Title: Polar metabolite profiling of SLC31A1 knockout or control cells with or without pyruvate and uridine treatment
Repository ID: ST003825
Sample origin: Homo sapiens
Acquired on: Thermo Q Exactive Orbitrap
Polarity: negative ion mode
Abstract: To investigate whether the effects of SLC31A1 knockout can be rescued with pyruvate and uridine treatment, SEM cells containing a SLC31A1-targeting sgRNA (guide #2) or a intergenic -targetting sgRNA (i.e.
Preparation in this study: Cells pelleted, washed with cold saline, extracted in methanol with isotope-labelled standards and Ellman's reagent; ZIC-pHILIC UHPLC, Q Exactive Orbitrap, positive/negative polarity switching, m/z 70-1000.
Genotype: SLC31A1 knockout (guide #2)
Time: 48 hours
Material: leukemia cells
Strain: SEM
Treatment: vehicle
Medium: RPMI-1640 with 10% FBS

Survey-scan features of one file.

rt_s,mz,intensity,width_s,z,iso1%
336,179.996,8.6e5,16,-,-
336,108.003,7.5e5,7,-,-
336,306.843,5.7e5,8,-,-
338,185.965,6.0e5,10,-,-
339,111.009,1.6e6,15,-,-
339,87.996,1.0e6,6,-,-
339,277.009,6.7e5,9,-,-
339,243.990,6.6e5,15,-,-
339,168.046,5.6e5,12,-,-
339,353.975,5.4e5,7,-,-
339,261.062,5.2e5,20,-,-
340,258.019,1.0e6,9,-,-
341,394.762,1.7e6,22,-,-
341,141.019,1.6e6,15,-,-
341,306.967,1.4e6,19,-,-
342,257.875,1.5e6,22,-,-
342,395.941,9.8e5,16,-,-
342,180.988,6.0e5,7,-,-
342,189.979,5.5e5,16,-,-
344,261.974,8.4e5,6,-,-
344,88.106,4.4e5,12,-,-
345,594.979,8.7e5,11,-,-
345,307.015,5.1e5,7,-,-
345,273.999,3.4e5,9,-,-
345,394.748,9.1e5,9,-,-
345,257.867,8.8e5,13,-,-
345,108.003,5.8e5,7,-,-
345,76.748,2.8e5,7,-,-
346,587.996,3.9e5,9,-,-
347,127.004,5.9e5,10,-,-
347,261.989,4.3e5,7,-,-
348,222.982,1.1e6,7,-,-
348,759.974,7.7e5,9,-,-
348,83.014,7.3e5,15,-,-
348,147.020,6.1e5,13,-,-
348,228.951,6.0e5,6,-,-
348,415.010,5.8e5,21,-,-
348,140.990,5.2e5,6,-,-
348,283.264,5.1e5,6,-,-
348,367.008,5.1e5,7,-,-
349,87.009,6.9e5,18,-,-
351,822.914,5.8e5,6,-,-
352,395.914,9.1e5,16,-,-
352,71.014,7.4e5,22,-,-
352,258.097,6.4e5,9,-,-
352,258.026,5.0e5,12,-,-
354,307.002,1.6e6,15,-,-
354,106.996,1.6e6,9,-,-
354,229.016,1.5e6,4,-,-
354,102.020,1.2e6,28,-,-
354,87.997,1.2e6,15,-,-
354,416.947,1.1e6,13,-,-
354,262.983,1.1e6,9,-,-
354,215.988,8.3e5,7,-,-
354,335.017,8.2e5,9,-,-
354,108.003,8.0e5,9,-,-
354,78.906,8.0e5,18,-,-
354,200.013,7.0e5,7,-,-
354,156.001,6.8e5,15,-,-
354,176.984,6.8e5,9,-,-
354,212.018,6.7e5,13,-,-
354,153.946,5.9e5,22,-,-
354,201.002,5.5e5,10,-,-
354,180.988,5.0e5,12,-,-
354,306.843,4.6e5,7,-,-
355,587.997,5.1e5,7,-,-
355,167.988,6.0e5,35,-,-
355,88.106,4.7e5,7,-,-
357,307.015,4.4e5,6,-,-
357,85.029,1.2e6,27,-,-
358,258.092,1.7e6,30,-,-
358,152.984,1.1e6,31,-,-
358,201.021,6.7e5,34,-,-
358,127.004,4.9e5,12,-,-
359,394.882,1.4e6,26,-,-
360,90.028,7.3e5,25,-,-
360,111.994,6.8e5,32,-,-
360,258.990,5.7e5,6,-,-
360,83.014,5.6e5,13,-,-
361,94.996,1.0e6,22,-,-
361,822.914,8.7e5,10,-,-
361,395.015,7.3e5,6,-,-
361,156.996,5.2e5,9,-,-
362,307.015,4.8e5,6,-,-
363,257.867,8.3e5,3,-,-
364,396.022,7.9e5,27,-,-
364,154.996,7.0e5,6,-,-
364,228.951,6.2e5,9,-,-
364,122.007,4.3e5,9,-,-
364,206.990,4.0e5,7,-,-
365,394.761,1.6e6,7,-,-
365,277.991,1.4e6,60,-,-
365,292.965,8.9e5,17,-,-
365,395.190,6.0e5,4,-,-
366,87.996,1.0e6,6,-,-
366,87.009,5.3e5,7,-,-
366,353.975,3.8e5,9,-,-
367,257.870,1.0e6,3,-,-
367,234.970,6.3e5,4,-,-
368,257.945,7.9e5,8,-,-
369,258.000,1.4e6,15,-,-
369,197.977,4.1e5,7,-,-
369,458.908,4.0e5,6,-,-
370,364.992,1.7e6,4,-,-
370,307.004,1.6e6,16,-,-
370,277.996,1.4e6,12,-,-
370,232.986,1.3e6,4,-,-
370,306.967,1.3e6,10,-,-
370,307.000,1.0e6,6,-,-
370,154.003,9.4e5,7,-,-
370,156.001,8.2e5,7,-,-
370,88.106,7.1e5,10,-,-
370,202.987,6.8e5,7,-,-
370,184.023,6.6e5,10,-,-
370,352.981,6.3e5,12,-,-
370,154.047,5.6e5,24,-,-
370,228.008,3.9e5,9,-,-
370,98.994,3.4e5,13,-,-
370,302.015,2.8e5,4,-,-
371,395.052,6.9e5,10,-,-
371,429.936,3.4e5,4,-,-
372,106.996,1.1e6,4,-,-
372,154.996,9.9e5,7,-,-
373,152.985,9.1e5,13,-,-
373,153.988,8.5e5,32,-,-
373,90.028,6.7e5,18,-,-
376,351.010,3.0e5,7,-,-
376,106.996,1.4e6,9,-,-
376,101.024,7.1e5,15,-,-
376,241.974,4.4e5,6,-,-
376,205.974,4.1e5,7,-,-
376,138.968,3.3e5,7,-,-
376,153.947,3.2e5,6,-,-
376,244.007,2.2e5,6,-,-
377,257.874,1.1e6,30,-,-
379,154.996,1.0e6,7,-,-
379,189.992,6.0e5,22,-,-
380,154.003,7.9e5,12,-,-
380,121.029,6.6e5,50,-,-
380,156.001,5.3e5,6,-,-
380,200.013,4.8e5,15,-,-
382,152.985,1.3e6,19,-,-
382,307.003,1.1e6,9,-,-
383,94.996,9.4e5,7,-,-
383,396.180,3.8e5,6,-,-
385,258.000,1.4e6,7,-,-
385,257.868,7.6e5,5,-,-
385,212.018,4.8e5,9,-,-
385,258.026,4.7e5,10,-,-
385,310.977,3.9e5,9,-,-
385,287.041,3.7e5,14,-,-
385,76.748,2.9e5,24,-,-
386,258.004,9.9e5,7,-,-
386,306.949,8.0e5,24,-,-
386,307.023,7.0e5,7,-,-
386,396.909,5.3e5,7,-,-
386,307.015,4.9e5,6,-,-
386,594.977,3.2e5,6,-,-
386,154.996,5.8e5,7,-,-
386,88.107,5.3e5,21,-,-
386,201.021,5.2e5,15,-,-
388,257.963,1.4e6,15,-,-
388,258.090,1.2e6,10,-,-
388,153.989,1.1e6,18,-,-
388,106.996,1.1e6,7,-,-
388,164.018,6.0e5,27,-,-
388,307.129,4.8e5,29,-,-
389,154.995,6.9e5,9,-,-
389,352.981,4.2e5,7,-,-
391,108.003,6.9e5,7,-,-
391,306.844,4.0e5,15,-,-
391,241.974,3.0e5,7,-,-
392,152.985,1.3e6,16,-,-
392,394.765,1.1e6,8,-,-
392,106.996,1.1e6,13,-,-
392,395.941,9.4e5,21,-,-
392,85.029,3.0e5,7,-,-
393,395.051,9.2e5,6,-,-
394,154.048,5.2e5,18,-,-
395,395.914,8.9e5,16,-,-
395,396.021,7.6e5,34,-,-
395,396.909,4.3e5,7,-,-
395,172.023,1.0e6,9,-,-
395,277.996,6.3e5,18,-,-
395,232.993,5.4e5,15,-,-
395,87.009,5.4e5,6,-,-
396,394.882,1.1e6,3,-,-
396,395.926,7.3e5,9,-,-
397,258.094,6.9e5,7,-,-
397,130.087,4.1e5,16,-,-
398,257.959,6.2e5,6,-,-
398,153.993,1.6e6,10,-,-
398,87.997,1.0e6,7,-,-
398,246.023,6.9e5,14,-,-
398,167.988,3.7e5,22,-,-
398,234.985,3.5e5,6,-,-
398,153.946,3.4e5,19,-,-
399,399.960,3.3e5,7,-,-
400,395.015,8.8e5,10,-,-
400,88.107,3.8e5,9,-,-
400,232.986,3.7e5,7,-,-
400,98.994,2.9e5,7,-,-
400,292.965,2.7e5,7,-,-
400,307.131,2.7e5,12,-,-
401,154.996,8.0e5,6,-,-
401,283.264,3.6e5,9,-,-
403,174.013,4.1e5,10,-,-
403,625.953,2.1e5,6,-,-
404,394.896,1.5e6,3,-,-
404,594.979,2.9e5,6,-,-
404,378.970,2.6e5,4,-,-
404,88.107,3.0e5,10,-,-
404,258.088,2.9e5,10,-,-
406,152.985,8.2e5,15,-,-
406,154.003,6.4e5,13,-,-
406,272.002,5.8e5,16,-,-
406,156.001,4.4e5,22,-,-
407,395.015,6.5e5,7,-,-
407,584.977,3.8e5,14,-,-
409,122.025,7.3e5,83,-,-
409,87.997,6.6e5,10,-,-
409,275.972,3.1e5,13,-,-
409,399.960,2.3e5,9,-,-
410,277.009,3.2e5,16,-,-
410,201.026,5.2e5,30,-,-
410,88.107,2.4e5,12,-,-
411,394.896,1.1e6,6,-,-
411,394.748,7.3e5,7,-,-
411,394.793,2.8e5,6,-,-
412,363.997,1.2e6,30,-,-
412,121.030,7.7e5,68,-,-
412,217.987,3.0e5,12,-,-
413,416.947,1.3e6,4,-,-
413,395.036,1.1e6,6,-,-
413,395.050,5.7e5,10,-,-
413,372.957,3.6e5,12,-,-
413,625.952,2.0e5,4,-,-
413,276.017,1.1e6,26,-,-
413,217.021,6.1e5,28,-,-
413,280.104,2.2e5,9,-,-
413,379.978,2.1e5,33,-,-
413,244.007,1.7e5,3,-,-
413,177.979,1.6e5,6,-,-
415,137.105,2.4e5,16,-,-
416,247.027,2.6e5,16,-,-
416,153.992,7.5e5,13,-,-
416,291.053,3.4e5,11,-,-
416,108.003,3.3e5,6,-,-
416,257.971,2.8e5,6,-,-
418,245.015,1.5e6,27,-,-
418,363.038,9.3e5,9,-,-
418,203.037,7.4e5,18,-,-
418,760.970,6.1e5,21,1,33
418,159.011,5.4e5,9,-,-
418,318.052,4.8e5,10,-,-
418,813.926,3.4e5,16,-,-
418,362.042,2.8e5,6,-,-
418,141.019,2.8e5,6,-,-
418,244.974,2.7e5,4,-,-
418,270.042,2.2e5,18,-,-
418,202.041,1.8e5,18,-,-
418,336.066,1.6e5,21,-,-
419,594.979,6.1e5,6,-,-
419,394.746,3.8e5,6,-,-
419,361.022,1.9e5,9,-,-
419,275.021,6.9e5,13,-,-
419,106.996,3.5e5,6,-,-
419,274.025,2.5e5,7,-,-
419,288.975,2.1e5,9,-,-
419,393.038,1.8e5,7,-,-
419,294.994,1.7e5,11,-,-
421,122.086,9.0e5,16,-,-
421,116.072,8.5e5,18,-,-
421,87.009,7.4e5,24,-,-
421,153.992,5.2e5,12,-,-
421,286.920,5.1e5,34,-,-
421,589.993,2.5e5,5,-,-
421,406.994,2.2e5,5,-,-
421,173.026,2.1e5,10,-,-
422,319.048,1.5e6,11,-,-
422,394.913,9.8e5,11,-,-
422,316.040,2.0e5,21,-,-
422,390.037,1.2e6,9,-,-
422,247.063,4.6e5,12,-,-
422,288.917,2.8e5,18,-,-
422,165.067,2.7e5,24,-,-
422,217.053,2.2e5,9,-,-
422,153.946,1.3e5,9,-,-
422,381.969,1.3e5,3,-,-
423,699.014,8.5e4,9,-,-
424,333.019,1.4e6,31,1,21
424,177.041,1.3e6,51,-,-
424,287.041,6.5e5,21,1,12
424,165.997,6.3e5,24,-,-
424,366.997,5.5e5,21,-,-
424,71.014,5.4e5,15,-,-
424,141.019,4.5e5,6,-,-
424,319.067,4.4e5,31,-,-
424,116.035,2.6e5,25,-,-
424,518.963,2.4e5,21,-,-
424,156.996,2.1e5,15,-,-
424,126.905,2.1e5,21,-,-
424,123.056,1.8e5,55,-,-
424,174.041,1.8e5,19,-,-
424,291.036,1.6e5,12,-,-
424,185.010,1.3e5,7,-,-
424,503.049,1.3e5,6,-,-
424,144.002,1.2e5,9,-,-
424,189.004,1.1e5,9,-,-
424,246.067,1.1e5,10,-,-
424,665.021,1.0e5,6,-,-
424,242.176,9.5e4,46,-,-
424,233.067,8.5e4,31,-,-
425,163.061,5.8e5,22,-,-
425,136.040,2.6e5,57,-,-
425,317.052,2.3e5,18,-,-
425,154.996,2.3e5,12,-,-
425,319.987,2.2e5,22,-,-
425,273.062,1.9e5,21,-,-
425,109.041,1.8e5,49,-,-
425,221.067,1.6e5,7,-,-
425,303.072,1.5e5,20,-,-
425,154.981,1.2e5,16,-,-
425,728.994,1.1e5,9,-,-
425,306.055,9.9e4,9,-,-
425,322.981,9.6e4,10,-,-
425,439.046,8.8e4,16,-,-
425,726.997,8.4e4,6,-,-
426,377.073,2.6e5,22,1,24
426,101.024,1.5e6,15,-,-
426,146.046,1.1e6,22,-,-
426,231.051,7.1e5,38,-,-
426,130.023,6.7e5,39,-,-
426,120.070,5.2e5,13,-,-
426,152.996,3.3e5,25,-,-
426,378.989,3.1e5,13,-,-
426,382.965,2.6e5,28,-,-
426,205.035,2.1e5,19,-,-
426,304.067,2.0e5,23,-,-
426,593.960,1.8e5,24,-,-
426,245.039,1.8e5,12,-,-
426,353.036,1.7e5,19,-,-
426,183.988,1.4e5,36,-,-
426,345.064,1.3e5,17,-,-
426,625.065,1.2e5,12,-,-
426,175.014,1.2e5,7,-,-
426,219.015,1.1e5,24,-,-
426,329.051,8.0e4,18,-,-
428,555.022,3.8e5,18,-,-
428,289.029,8.1e5,30,-,-
428,275.041,7.7e5,28,-,-
428,142.015,6.5e5,27,-,-
428,151.061,4.4e5,16,-,-
428,123.009,2.4e5,60,-,-
428,153.067,1.9e5,15,-,-
428,201.982,1.8e5,27,-,-
428,557.020,1.7e5,16,-,-
428,169.062,1.7e5,19,-,-
428,124.004,1.7e5,15,-,-
428,334.050,1.5e5,16,-,-
428,485.078,1.3e5,28,-,-
428,176.028,1.3e5,7,-,-
428,343.067,1.1e5,21,-,-
428,292.011,1.1e5,13,-,-
428,255.062,1.0e5,10,-,-
428,608.976,9.6e4,19,-,-
429,365.032,2.3e5,13,-,-
429,315.036,2.0e5,22,-,-
429,302.052,1.2e5,23,-,-
429,189.041,3.6e5,25,-,-
429,159.030,2.5e5,48,-,-
429,199.025,2.1e5,28,-,-
429,307.067,1.8e5,25,-,-
429,359.062,1.8e5,24,-,-
429,144.030,1.6e5,46,-,-
429,241.036,1.5e5,45,-,-
429,320.063,1.3e5,14,-,-
429,113.036,1.3e5,21,-,-
429,301.056,1.2e5,18,-,-
429,386.973,1.0e5,13,-,-
429,130.040,9.0e4,6,-,-
431,365.036,3.3e5,34,1,11
431,417.069,2.0e5,21,1,32
431,423.059,1.5e5,24,-,-
431,395.188,1.2e5,6,-,-
431,274.057,1.0e5,10,-,-
431,380.986,1.1e6,39,1,18
431,335.062,1.1e6,25,-,-
431,161.009,9.7e5,25,-,-
431,265.057,7.2e5,37,-,-
431,249.062,6.5e5,59,-,-
431,72.993,3.0e5,39,-,-
431,278.013,2.9e5,26,-,-
431,232.051,2.8e5,7,-,-
431,151.051,2.7e5,21,-,-
431,291.008,2.5e5,24,-,-
431,139.999,2.2e5,16,-,-
431,167.005,2.2e5,22,-,-
431,108.004,2.2e5,45,-,-
431,203.056,2.0e5,25,-,-
